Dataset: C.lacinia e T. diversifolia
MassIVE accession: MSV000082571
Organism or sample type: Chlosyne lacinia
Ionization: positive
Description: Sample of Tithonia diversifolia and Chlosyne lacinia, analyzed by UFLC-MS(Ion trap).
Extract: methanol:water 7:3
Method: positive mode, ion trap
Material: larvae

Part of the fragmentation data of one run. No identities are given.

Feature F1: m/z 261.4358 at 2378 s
107.9920:100 215.1798:83 102.3936:30

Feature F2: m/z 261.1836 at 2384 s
218.0846:100 214.2091:63

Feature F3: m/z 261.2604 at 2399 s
242.0859:100

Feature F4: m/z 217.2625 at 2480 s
170.9610:100

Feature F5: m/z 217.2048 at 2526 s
198.2105:100

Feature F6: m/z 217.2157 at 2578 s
175.1667:100

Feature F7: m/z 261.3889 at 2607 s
219.2105:100

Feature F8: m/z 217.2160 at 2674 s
171.1111:100

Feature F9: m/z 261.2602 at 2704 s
219.2419:100 94.3354:47

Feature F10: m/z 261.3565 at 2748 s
243.0234:100 201.2105:84 194.1480:70 193.0424:3

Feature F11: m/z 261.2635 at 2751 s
112.1796:100 215.2098:48 108.0421:7

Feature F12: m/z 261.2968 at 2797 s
102.2735:100 216.2081:22 173.0798:8

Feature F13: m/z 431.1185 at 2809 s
227.0271:100 363.0014:89 295.0348:13 159.0404:7 362.2607:1

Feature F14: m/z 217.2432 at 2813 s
81.1794:100

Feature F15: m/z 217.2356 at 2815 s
198.0858:100 91.1795:70

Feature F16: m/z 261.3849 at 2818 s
197.1169:100 194.1482:92 125.0282:76 243.2106:44 187.2097:33

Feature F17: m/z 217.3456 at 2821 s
176.1169:100 81.1123:4

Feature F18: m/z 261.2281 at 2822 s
204.1794:100 243.2109:65 197.2105:53 229.1166:42 193.9599:39 218.2118:20 220.0109:4

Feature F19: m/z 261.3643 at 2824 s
194.0622:100 215.1713:82 192.9922:27 165.1663:2

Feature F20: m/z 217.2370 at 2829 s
91.0859:100 158.9920:63 127.2407:52 81.0798:21

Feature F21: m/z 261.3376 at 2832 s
194.1169:100 192.9602:58 215.1749:50 185.0852:37 243.1416:9 108.1424:8

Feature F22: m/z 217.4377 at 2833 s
176.0226:100 81.1875:3

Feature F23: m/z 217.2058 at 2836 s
175.0471:100 130.3036:13 81.0844:8

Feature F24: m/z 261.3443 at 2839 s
215.1595:100 243.1681:47 218.9295:25 171.1479:25 188.0858:19 217.1793:18 205.1165:5 187.2086:4

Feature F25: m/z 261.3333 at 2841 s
243.1279:100 173.1949:66 225.1170:34 193.9608:29 215.2572:24 214.1792:21 108.1171:19 199.1161:11 203.0201:8 201.1662:1

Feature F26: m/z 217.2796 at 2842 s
195.1482:100 176.1158:51 145.1470:24 175.0851:21 159.0808:3

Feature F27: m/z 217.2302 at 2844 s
175.0628:100 177.1191:38 175.9297:26 156.1456:3

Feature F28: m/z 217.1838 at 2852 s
175.0046:100 176.1117:9 192.8358:7 195.2423:2

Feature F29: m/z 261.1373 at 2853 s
243.2182:100 194.0856:72 225.2052:71 197.0908:64 201.0719:48 184.1795:42 219.9915:31 196.0547:29 215.0791:29 238.0227:20 242.2733:15 237.8057:13 163.0532:13 202.1724:3

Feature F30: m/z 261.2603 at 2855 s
243.1712:100 219.9347:44 215.1458:38 173.1480:30 201.2208:15 157.0533:7 225.1793:6 187.0829:3

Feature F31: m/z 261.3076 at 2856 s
215.1626:100 201.1511:19 225.1881:18 243.1151:13 217.1793:9 199.2180:9 219.9850:7 219.0542:7 200.9291:6 183.1483:4 243.2671:2

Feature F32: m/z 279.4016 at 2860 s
219.1169:100 194.0628:34 149.1053:23 201.1230:11 205.0937:9 221.0855:3 261.0847:2 256.8365:2 236.9922:2 172.9915:2 237.9614:1 268.0549:1 251.1484:1

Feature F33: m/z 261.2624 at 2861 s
215.1706:100 243.1840:84 201.1134:32 171.2108:26 204.0858:21 237.9377:18 225.0856:14 200.9036:11 252.0532:10 220.1605:10 202.8985:8 238.0766:8 242.1797:7 199.1483:7 163.1160:7 183.2102:7 173.1787:4 161.2082:4 197.1467:4 217.1795:3 189.1462:2

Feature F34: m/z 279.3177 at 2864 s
219.1471:100 149.1335:29 201.1324:26 205.1447:8 194.0541:8 243.2268:8 255.9376:8 204.8907:5 206.1171:4 261.9582:3 173.0860:2 215.2420:2 242.2744:2 261.2419:2 195.2411:2 258.9916:1 108.1398:1 233.1479:1

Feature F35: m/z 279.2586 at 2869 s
219.0545:100 149.1213:46 205.1239:25 261.1740:18 204.7564:16 219.2112:15 237.9201:14 201.1703:14 255.8439:6 220.8981:4 173.1479:3 233.0985:3 121.1156:2 246.9905:2 251.1059:2 251.8045:1 196.9898:1 256.0218:1

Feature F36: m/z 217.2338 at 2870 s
175.0464:100 176.0742:27 193.1479:18 194.0240:16 151.9954:13 157.1125:2

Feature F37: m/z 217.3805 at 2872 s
176.0778:100 194.0234:45 193.0540:34 176.9888:31 176.2057:23 198.1470:17 175.1174:13 203.1354:2

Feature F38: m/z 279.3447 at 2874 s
219.1347:100 149.1451:28 201.1448:23 205.1785:18 233.0610:9 223.1217:5 255.9362:5 221.1145:4 263.1481:4 204.7691:3 243.2418:3 193.9922:2 251.0848:1

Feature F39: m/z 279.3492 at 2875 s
219.1220:100 149.1089:24 201.0930:14 205.1579:11 255.9930:9 234.1875:6 256.8047:3 223.1247:2 234.9602:1

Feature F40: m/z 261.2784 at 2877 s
215.1369:100 243.2248:32 173.0901:16 201.1483:15 181.1339:15 216.1483:13 149.1793:12 217.1480:10 238.0389:10 219.2730:9 165.1479:9 203.2158:8 199.1473:8 197.1168:7 252.9602:6 156.0854:4 153.1796:4 205.2424:3 218.2720:3 191.0543:3 142.1170:2 220.0527:2

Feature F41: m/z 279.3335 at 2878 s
219.1071:100 149.1353:44 201.1370:25 205.1044:12 255.9973:8 220.9720:4 232.9712:3 189.2107:2 234.8665:2 238.0234:2 237.1483:2 255.7422:1

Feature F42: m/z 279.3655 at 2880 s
219.1161:100 149.1325:19 201.1764:16 205.1033:9 255.9093:5 183.1167:3 220.0548:3 233.0825:3 238.0693:3 177.0857:3 223.2377:3 173.1172:3 147.1796:2 171.0853:2 242.0853:2 210.9922:2 261.9607:1

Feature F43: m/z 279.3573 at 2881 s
219.1353:100 149.0892:27 205.1131:20 201.1245:20 233.1516:12 255.9652:4 223.0247:3 269.9607:2 241.1479:2 251.1478:2 187.2106:2 261.1796:2 173.1482:2 189.2104:1 194.0543:1

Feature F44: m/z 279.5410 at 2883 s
219.1524:100 201.1099:29 149.1386:22 205.1416:10 255.9858:7 251.1767:7 233.1580:5 242.0230:3 209.1166:2 238.1183:2 220.9330:2 241.0234:2 173.1714:2 171.1483:2 81.0230:2 237.8037:1 205.2479:1

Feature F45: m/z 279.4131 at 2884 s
219.1011:100 149.1140:22 201.1826:19 205.1575:10 255.9442:5 233.1484:5 171.0857:4 261.1171:3 167.1480:3 194.1153:3 263.0859:3 237.8780:3 173.1170:2 210.9294:2 251.1243:2 195.9604:1 259.9883:1 238.0137:1 191.8981:1

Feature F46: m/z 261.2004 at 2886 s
215.1224:100 243.1567:71 201.0082:19 225.1766:14 173.2240:12 199.1138:12 238.0780:9 217.0856:9 152.1793:9 220.0103:7 197.1389:7 193.0670:7 242.1796:7 245.9607:6 201.2301:6 243.9610:5 216.0851:5 238.2937:4 219.0072:3 189.1471:2 233.2417:2 203.0860:2

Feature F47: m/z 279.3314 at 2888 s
219.1703:100 149.1068:47 255.9639:17 237.9920:12 205.2081:7 251.0569:7 223.1169:7 257.9035:5 220.8986:5 215.1168:5 233.1408:3 261.1479:3 200.8080:3 204.9612:2 201.0915:2

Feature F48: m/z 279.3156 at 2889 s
219.1348:100 149.1536:37 255.9462:17 205.0916:16 201.0832:13 261.2837:8 221.1792:5 233.2052:3 156.0544:3 254.8357:3 251.1818:2

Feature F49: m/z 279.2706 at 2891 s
219.1478:100 149.0722:15 205.0119:12 201.0724:10 255.9616:7 264.7769:6 237.9611:5 232.9618:4 205.1718:4 167.0232:3 256.7417:2 211.0858:2 220.0856:2 260.1480:1 223.0859:1

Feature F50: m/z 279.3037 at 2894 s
219.1274:100 149.1322:26 205.1436:17 201.0419:16 237.9590:6 152.9992:5 261.1876:4 153.1910:4 190.2107:3 223.0235:3 191.1480:3 233.0077:3 202.1479:2 221.0545:2 215.1795:2 251.8979:2 273.9550:1 250.8631:1 242.1379:1 258.7125:1 217.2728:1 225.2110:1

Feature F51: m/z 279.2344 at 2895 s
219.1246:100 149.1027:32 201.1188:21 255.9705:9 220.0319:8 205.1305:7 261.1999:7 277.1464:5 250.8927:4 204.8685:4 123.0547:4 233.2422:4 256.9608:2 237.8438:2 165.2106:1

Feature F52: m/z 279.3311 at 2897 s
219.1527:100 201.1204:23 149.1324:17 205.0427:13 261.2401:9 255.9434:6 233.0993:5 225.1800:4 237.8978:3 262.2427:3 263.2101:3

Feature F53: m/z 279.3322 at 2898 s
219.1463:100 149.1219:33 201.1870:31 205.1326:14 255.8741:9 243.2619:8 252.8356:7 237.9287:7 223.2733:6 204.7899:4 136.1481:3 251.0489:3 261.1163:2 273.8974:2 264.1784:2 234.1476:1 220.1762:1

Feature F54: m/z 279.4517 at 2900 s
219.1198:100 149.0989:39 201.1230:24 205.1191:12 250.9974:6 256.9291:3 241.8360:2 233.0233:2 256.0046:2 255.2415:2 257.1670:2 233.2670:1 268.3045:1

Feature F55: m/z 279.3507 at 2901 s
219.1560:100 149.1304:34 201.0294:13 205.1281:12 261.2946:10 263.2731:10 243.2408:9 201.2149:6 250.8982:5 191.9291:4 237.8981:4 260.8045:4 256.0234:3 217.2104:3 233.1486:2 238.1301:2

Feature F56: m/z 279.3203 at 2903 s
219.1442:100 149.1239:32 201.1168:29 205.0091:9 255.9224:5 205.2374:4 261.2041:4 223.1170:3 173.1482:3 256.1364:2 260.2794:1 233.1469:1

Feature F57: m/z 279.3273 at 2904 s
219.1414:100 201.0999:28 149.1469:28 237.9506:16 205.0294:13 255.8936:10 250.9920:5 220.2732:3 243.8987:2 210.8983:2 191.0858:2 220.9604:2 236.9633:2 237.1308:2 163.1794:1 256.9286:1

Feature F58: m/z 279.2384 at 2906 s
219.1584:100 149.1362:47 201.0781:12 205.1594:9 255.8435:7 251.0358:5 215.2104:3 163.2106:2 214.0855:2 261.2556:1 237.0858:1

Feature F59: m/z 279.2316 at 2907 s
219.1150:100 149.1612:48 205.1214:28 201.1240:9 233.0027:7 256.0237:6 208.1793:5 250.9475:3 215.1478:3 199.0855:3 261.1483:3 238.0230:2 276.2784:2 236.9953:2 191.2199:2 259.0905:2

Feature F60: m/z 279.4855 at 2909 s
219.1432:100 149.0828:30 201.1770:16 205.1507:10 207.2552:7 273.8671:6 256.8586:5 191.0856:4 238.0022:3 250.9605:3 239.0547:2 262.2112:1

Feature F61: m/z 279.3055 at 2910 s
219.1313:100 149.1101:33 201.1008:21 205.1705:13 255.9851:8 273.8358:4 203.2422:4 250.8812:3 237.2108:3 233.2367:3 191.1482:2 262.2100:1 261.2110:1 243.0547:1 263.1788:1

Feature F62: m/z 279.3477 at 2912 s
219.1437:100 149.1208:59 205.1443:23 201.1177:21 251.0111:6 275.0859:4 256.9915:2 178.1479:1 237.9906:1 220.0536:1 276.8975:1

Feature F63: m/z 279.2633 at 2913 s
219.0929:100 149.1061:26 201.1548:22 244.1169:7 179.0558:4 250.9133:2 236.9915:2 233.2414:2 215.1795:1 167.0852:1 190.8979:1 223.2107:1 156.1792:1
